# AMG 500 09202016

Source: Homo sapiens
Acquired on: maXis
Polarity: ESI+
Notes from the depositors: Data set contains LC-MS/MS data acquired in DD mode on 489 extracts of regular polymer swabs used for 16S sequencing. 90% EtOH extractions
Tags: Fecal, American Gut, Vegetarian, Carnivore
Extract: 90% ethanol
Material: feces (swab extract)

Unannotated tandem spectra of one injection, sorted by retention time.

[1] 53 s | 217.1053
above 25% of base peak | 217.104
below 25% | 97.065; 105.070; 155.051; 190.991; 193.988; 199.102; 212.010

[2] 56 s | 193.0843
above 25% of base peak | 106.066; 146.059; 175.100; 193.086
below 25% | 119.045; 123.964; 125.965; 133.101; 136.953; 147.064; 147.969

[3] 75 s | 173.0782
above 25% of base peak | 132.005; 149.945; 150.014; 173.077
below 25% | 84.959; 88.950; 109.099; 122.021; 134.032; 143.996; 146.972; 149.979; 150.972; 167.947

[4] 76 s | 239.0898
above 25% of base peak | 239.088
below 25% | 82.067; 85.103; 89.063; 115.977; 153.958; 169.933; 170.927; 173.976; 180.099; 201.921; 211.139; 215.020; 215.923; 216.044; 233.922

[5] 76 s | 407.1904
above 25% of base peak | 407.190
below 25% | 107.083; 122.976; 172.987; 310.851; 319.129; 320.090; 321.363; 329.081; 333.249; 335.207; 337.207; 339.232; 349.170; 354.738; 380.303; 391.186; 405.182

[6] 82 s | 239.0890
above 25% of base peak | 239.089
below 25% | 81.070; 134.093; 169.924; 177.122; 178.131; 185.100; 186.939; 196.920; 202.920; 214.924

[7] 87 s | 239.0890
above 25% of base peak | 239.089
below 25% | 84.956; 133.091; 151.100; 170.930; 196.923; 215.925; 215.966

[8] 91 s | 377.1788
above 25% of base peak | 377.177
below 25% | 83.090; 155.010; 163.039; 180.989; 199.096; 201.947; 205.152; 215.060; 227.203; 233.011; 240.099; 283.080; 294.912; 299.069; 302.798; 313.149; 314.954; 318.852; 320.871; 335.162; 340.871; 353.172; 353.225; 355.195; 356.891; 359.848; 375.089

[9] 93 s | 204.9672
above 25% of base peak | 126.101; 139.052; 148.060; 163.028; 163.941; 181.951; 182.050; 183.081; 186.951; 187.145; 189.042
below 25% | 119.944

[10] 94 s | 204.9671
above 25% of base peak | 113.966; 128.947; 145.017; 161.068; 163.026; 181.037; 181.949; 183.078; 196.065; 197.991; 199.943
below 25% | 180.997

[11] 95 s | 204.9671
above 25% of base peak | 101.058; 108.956; 119.006; 134.027; 136.954; 139.053; 143.012; 144.139; 145.933; 148.059; 161.066; 163.006; 163.931; 181.953; 186.952; 187.030

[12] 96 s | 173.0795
above 25% of base peak | 150.015; 173.078
below 25% | 84.961; 94.064; 99.047; 110.103; 125.968; 131.924; 143.998; 147.028; 147.049; 148.978; 149.940; 154.945; 154.968

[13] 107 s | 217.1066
above 25% of base peak | 217.105
below 25% | 85.098; 97.059; 101.095; 123.068; 126.972; 130.987; 131.955; 132.998; 138.057; 145.100; 150.986; 151.004; 155.069; 156.073; 159.051; 167.054; 173.077; 175.978; 181.919; 184.937; 192.958; 200.140; 206.021; 215.060

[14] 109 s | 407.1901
above 25% of base peak | 407.189
below 25% | 97.068; 148.020; 165.021; 207.829; 222.990; 244.984; 250.934; 253.924; 304.151; 307.158; 310.140; 330.787; 331.212; 346.217; 349.178; 351.837; 357.225; 361.275; 362.203; 363.130; 365.024; 381.125; 382.886; 405.186

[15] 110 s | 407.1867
above 25% of base peak | 407.186
below 25% | 91.053; 98.027; 169.197; 178.995; 189.150; 216.981; 256.898; 272.909; 289.062; 295.114; 305.859; 325.902; 334.886; 337.199; 339.225; 341.951; 344.270; 349.086; 349.183; 350.192; 357.236; 359.239; 381.135; 382.842; 391.198; 397.801; 405.180

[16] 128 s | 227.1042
above 25% of base peak | 227.106
below 25% | 115.974; 123.117; 125.963; 135.945; 137.011; 139.051; 142.971; 155.007; 161.060; 162.189; 176.974; 181.033; 181.948; 183.078; 189.045; 191.111; 191.174; 203.936; 204.962; 205.089; 207.055; 209.034; 210.932; 221.028; 225.070

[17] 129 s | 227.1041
above 25% of base peak | 227.106
below 25% | 81.074; 109.871; 113.035; 128.951; 136.953; 145.016; 146.961; 159.968; 161.063; 163.030; 163.938; 164.030; 181.040; 183.080; 184.968; 186.954; 203.057; 203.935; 204.966; 207.053

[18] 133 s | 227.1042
above 25% of base peak | 227.105
below 25% | 86.062; 90.945; 126.044; 132.969; 135.946; 139.057; 145.017; 153.957; 161.018; 161.066; 163.026; 163.939; 165.094; 174.986; 181.037; 181.176; 181.946; 183.084; 186.040; 186.957; 198.050; 204.971; 205.088; 207.050; 208.076

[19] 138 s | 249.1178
above 25% of base peak | 249.118
below 25% | 95.046; 107.084; 109.098; 116.108; 119.003; 139.052; 145.016; 157.018; 161.065; 163.031; 163.058; 167.016; 179.022; 179.972; 183.072; 183.917; 189.047; 195.959; 196.084; 205.096; 207.052; 225.066; 227.103; 233.076; 233.878; 235.902

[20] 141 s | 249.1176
above 25% of base peak | 249.117
below 25% | 93.069; 107.083; 119.003; 127.062; 132.039; 139.053; 145.019; 161.066; 171.030; 176.990; 181.037; 183.082; 196.086; 205.098; 207.039; 227.104; 233.074

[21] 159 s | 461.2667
above 25% of base peak | 89.059; 133.086; 177.113
below 25% | 80.056; 87.045; 102.070; 103.039; 107.067; 124.081; 130.089; 131.070; 134.002; 144.078; 155.098; 164.106; 166.089; 175.095; 188.102; 221.139; 231.105; 247.159; 283.175; 309.192

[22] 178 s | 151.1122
above 25% of base peak | 151.110
below 25% | 89.061; 95.046; 95.082; 103.053; 107.086; 109.062; 109.103; 133.101

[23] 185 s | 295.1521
above 25% of base peak | 113.095; 159.118; 189.789; 193.140; 195.137; 295.155
below 25% | 83.049; 91.054; 95.048; 98.975; 107.090; 115.050; 117.069; 123.117; 131.087; 143.115; 145.096; 149.093; 151.110; 153.130; 155.104; 179.050; 179.147; 217.127; 237.149; 253.065; 271.074; 293.124

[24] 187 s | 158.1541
above 25% of base peak | 158.152
below 25% | 88.076; 102.089; 112.991; 139.990

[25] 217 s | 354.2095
above 25% of base peak | 105.069; 185.026; 313.185; 331.195
below 25% | 91.056; 113.103; 119.088; 127.114; 131.084; 133.102; 134.106; 135.013; 145.094; 146.106; 153.040; 165.093; 171.011; 175.109; 175.144; 187.130; 199.043; 227.182; 249.092; 281.168; 289.182; 314.186; 332.200; 354.205

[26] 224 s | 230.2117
above 25% of base peak | 202.217; 230.209
below 25% | 90.054; 113.094; 171.134; 184.204; 185.214; 203.222; 212.200

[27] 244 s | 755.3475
above 25% of base peak | 753.496; 755.346
below 25% | 117.069; 141.070; 143.085; 253.196; 395.219; 455.237; 573.302; 575.287; 633.316; 635.312; 753.366

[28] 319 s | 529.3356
above 25% of base peak | 529.335
below 25% | 109.099; 121.066; 133.090; 227.202; 255.229; 256.239; 257.239; 261.128; 275.111; 301.129; 319.137; 320.138; 321.147; 471.331; 472.329; 485.300; 501.309; 527.386

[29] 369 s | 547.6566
above 25% of base peak | 89.098; 133.144; 177.192; 544.624
below 25% | 80.091; 83.120; 87.082; 88.884; 93.111; 95.125; 96.131; 102.114; 104.121; 109.147; 117.122; 117.142; 119.136; 121.152; 129.126; 131.126; 146.153; 187.219; 251.184; 280.848; 283.294; 503.542; 545.554; 545.637

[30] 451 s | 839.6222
above 25% of base peak | 227.201
below 25% | 171.138; 199.170; 228.205; 255.232; 283.264

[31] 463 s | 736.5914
above 25% of base peak | 227.201; 736.594
below 25% | 171.139; 199.170; 228.204; 255.232; 283.263; 284.268; 367.358

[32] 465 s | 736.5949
above 25% of base peak | 227.202; 367.357; 736.592
below 25% | 133.087; 143.106; 171.137; 199.167; 228.205; 255.233; 283.264; 311.298; 368.363

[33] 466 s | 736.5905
above 25% of base peak | 227.200; 367.357; 736.593
below 25% | 89.062; 117.091; 133.085; 143.104; 171.139; 199.170; 228.206; 233.173; 255.233; 283.264; 284.266; 311.296; 312.304; 359.283; 368.359; 734.571

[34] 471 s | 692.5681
above 25% of base peak | 227.200; 692.566
below 25% | 143.106; 171.138; 199.170; 228.205; 255.232; 283.263; 311.296; 359.279; 367.359; 368.359

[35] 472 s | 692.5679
above 25% of base peak | 227.200; 692.568
below 25% | 171.137; 199.170; 228.204; 255.230; 283.263; 309.274; 311.293; 367.356

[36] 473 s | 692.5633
above 25% of base peak | 227.201
below 25% | 171.141; 199.170; 228.206; 255.231; 283.263; 311.295; 692.569

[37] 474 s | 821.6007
above 25% of base peak | 227.201; 255.232
below 25% | 199.168; 228.205; 256.237; 283.263; 284.267

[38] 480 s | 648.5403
above 25% of base peak | 227.201; 648.544
below 25% | 171.138; 199.171; 228.204; 255.232; 283.270; 311.291

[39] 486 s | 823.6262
above 25% of base peak | 227.201; 255.232
below 25% | 171.138; 199.170; 228.205; 256.234; 283.263

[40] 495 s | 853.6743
above 25% of base peak | 853.675
below 25% | 227.200; 228.202; 255.231; 283.264; 284.268; 311.294; 312.298; 313.300; 597.427; 807.996; 849.723; 850.728

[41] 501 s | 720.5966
above 25% of base peak | 227.202; 255.231; 720.597
below 25% | 87.044; 171.139; 199.169; 228.205; 256.235; 283.263; 309.281; 311.296

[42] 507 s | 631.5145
above 25% of base peak | 227.201; 255.232
below 25% | 228.205; 256.236

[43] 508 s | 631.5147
above 25% of base peak | 227.201; 255.232
below 25% | 199.169; 228.204; 256.235; 283.263

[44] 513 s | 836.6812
above 25% of base peak | 227.201; 255.233; 283.264; 284.268; 311.295; 836.684
below 25% | 199.170; 228.204; 256.237; 285.272; 309.279; 310.284; 312.299; 834.669

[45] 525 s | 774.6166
above 25% of base peak | 227.201; 309.279; 770.583
below 25% | 228.205; 310.282; 771.586; 772.590

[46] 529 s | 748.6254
above 25% of base peak | 227.201; 255.233; 283.263; 309.279; 748.628
below 25% | 117.090; 199.169; 228.204; 256.235; 284.268; 310.283; 311.291; 746.629

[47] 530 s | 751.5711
above 25% of base peak | 751.569
below 25% | 199.167; 227.200; 228.203; 255.232; 256.237; 283.262; 284.264; 309.283; 310.284; 311.295; 748.629; 749.634

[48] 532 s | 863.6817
above 25% of base peak | 227.200; 255.232; 283.263
below 25% | 228.205; 256.236; 284.267; 311.296; 312.300

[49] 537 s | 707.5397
above 25% of base peak | 707.543
below 25% | 95.087; 98.987; 105.070; 143.104; 157.104; 171.151; 173.132; 212.155; 227.201; 228.203; 255.237; 256.235; 283.264; 284.268; 285.275; 309.278; 310.280; 311.297; 311.830; 312.298; 399.293; 425.285; 556.852; 558.427; 704.510; 704.603; 705.609

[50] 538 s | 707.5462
above 25% of base peak | 707.544
below 25% | 95.926; 117.080; 133.087; 227.200; 228.204; 233.177; 255.233; 256.235; 283.264; 284.267; 309.279; 421.335; 704.506; 704.606; 705.493; 705.612

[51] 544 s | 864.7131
above 25% of base peak | 227.200; 255.232; 283.265; 309.278; 311.295; 864.713
below 25% | 228.204; 256.234; 257.234; 284.266; 310.278; 312.299; 415.343; 862.696
